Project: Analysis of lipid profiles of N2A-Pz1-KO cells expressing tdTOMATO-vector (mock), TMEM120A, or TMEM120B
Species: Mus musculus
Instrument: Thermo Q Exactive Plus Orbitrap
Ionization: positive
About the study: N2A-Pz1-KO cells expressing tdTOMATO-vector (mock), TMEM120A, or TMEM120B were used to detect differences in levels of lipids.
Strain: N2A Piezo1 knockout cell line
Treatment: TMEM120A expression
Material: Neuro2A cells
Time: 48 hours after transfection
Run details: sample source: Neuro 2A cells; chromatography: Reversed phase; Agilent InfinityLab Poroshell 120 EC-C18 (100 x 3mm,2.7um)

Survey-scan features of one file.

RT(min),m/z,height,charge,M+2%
14.52,527.5029,2.8e6,1,8
14.53,544.5294,2.9e6,1,-
14.53,801.6831,2.2e6,1,-
14.53,800.6159,1.3e6,1,-
14.54,620.5966,1.7e6,1,-
14.54,640.5870,1.2e6,1,-
14.55,578.5220,1.5e6,1,-
14.55,595.5287,9.4e5,1,-
14.56,646.6121,2.0e6,1,7
14.56,672.6126,1.6e6,1,6
14.57,612.5553,3.5e7,1,8
14.57,617.5105,2.1e6,1,-
14.58,577.5185,3.5e6,-,-
14.58,339.2889,1.5e6,-,-
14.59,570.5450,2.6e6,1,-
14.59,686.5707,1.1e6,-,-
14.60,776.6517,1.0e7,1,13
14.60,868.6776,1.5e6,-,-
14.60,553.5183,1.3e6,1,-
14.61,667.5260,1.1e6,1,12
14.62,643.5262,1.3e6,1,11
14.62,666.6024,1.0e6,1,-
14.63,638.5708,2.2e7,1,8
14.63,662.5707,1.5e7,1,10
14.63,603.5342,1.4e6,-,-
14.65,812.6962,2.3e6,-,-
14.66,802.6672,1.5e7,1,-
14.66,817.7047,2.4e6,1,-
14.66,508.5446,2.0e6,1,6
14.66,815.6986,1.7e7,-,-
14.66,760.6202,5.4e6,1,12
14.68,688.5864,1.2e6,1,-
14.69,816.7017,8.7e6,-,-
14.69,626.5709,1.2e6,1,-
14.69,813.6997,1.1e6,-,-
14.70,537.5711,3.4e6,1,9
14.70,828.6827,2.0e6,1,-
14.70,786.6361,1.0e6,-,-
14.71,819.6657,1.5e6,1,-
14.71,596.5605,9.9e5,1,-
14.71,576.5343,9.5e5,-,-
14.74,844.6775,1.3e7,1,-
14.74,548.5032,1.2e7,1,-
14.74,679.5835,1.3e6,-,-
14.74,638.6912,9.6e5,-,-
14.75,622.6124,3.8e6,1,-
14.75,675.6316,1.8e6,1,-
14.77,550.5099,1.0e6,-,-
14.78,802.6320,1.2e6,1,-
14.79,674.6282,3.9e6,-,-
14.79,579.5340,3.2e6,-,-
14.80,614.5710,2.0e7,1,9
14.80,555.5341,1.1e7,1,8
14.80,648.6278,8.7e6,1,10
14.80,664.5866,8.3e6,1,9
14.80,870.6932,7.4e6,1,-
14.80,537.5236,4.7e6,1,-
14.80,630.6173,1.3e6,1,10
14.80,852.6465,1.1e6,1,-
14.80,652.5865,9.5e5,1,-
14.82,580.5374,1.2e6,-,-
14.83,619.5263,1.1e6,-,-
14.83,529.4611,1.0e6,1,-
14.84,341.3045,1.7e6,1,-
14.84,668.6185,9.9e5,1,-
14.85,640.5866,2.7e7,1,9
14.85,572.5606,1.3e7,1,8
14.85,645.5419,1.5e6,1,10
14.86,605.5488,2.4e6,1,-
14.86,690.6022,1.1e6,1,-
14.88,581.5497,4.9e6,1,9
14.88,997.6247,3.0e6,1,-
14.89,598.5761,1.1e7,1,7
14.89,805.6864,2.1e6,-,-
14.89,563.5391,1.5e6,1,9
14.89,636.6283,9.2e5,-,-
14.92,536.5759,4.4e6,1,8
14.92,804.6832,4.0e6,-,-
14.92,788.6518,1.4e6,-,-
14.92,637.6962,1.0e6,-,-
14.92,623.6804,9.1e5,1,-
14.93,666.6021,9.5e6,1,8
14.93,648.5919,1.0e6,1,-
14.94,830.6984,4.6e6,1,17
14.95,624.5917,2.4e6,1,-
14.98,565.6022,1.6e7,1,9
14.98,666.7222,5.5e6,1,12
14.98,652.7066,4.0e6,1,11
14.99,650.6435,8.8e6,-,-
14.99,846.6933,4.7e6,1,-
15.01,652.6499,9.4e5,1,-
15.02,830.6634,1.1e6,-,-
15.03,631.6056,1.9e6,-,-
15.04,872.7087,1.4e7,1,17
15.04,651.6469,4.1e6,-,-
15.04,898.7243,2.9e6,-,-
15.04,632.6328,1.4e6,-,-
15.04,607.5654,1.0e6,1,-
15.05,630.6022,4.3e6,-,-
15.06,642.6023,5.0e6,-,-
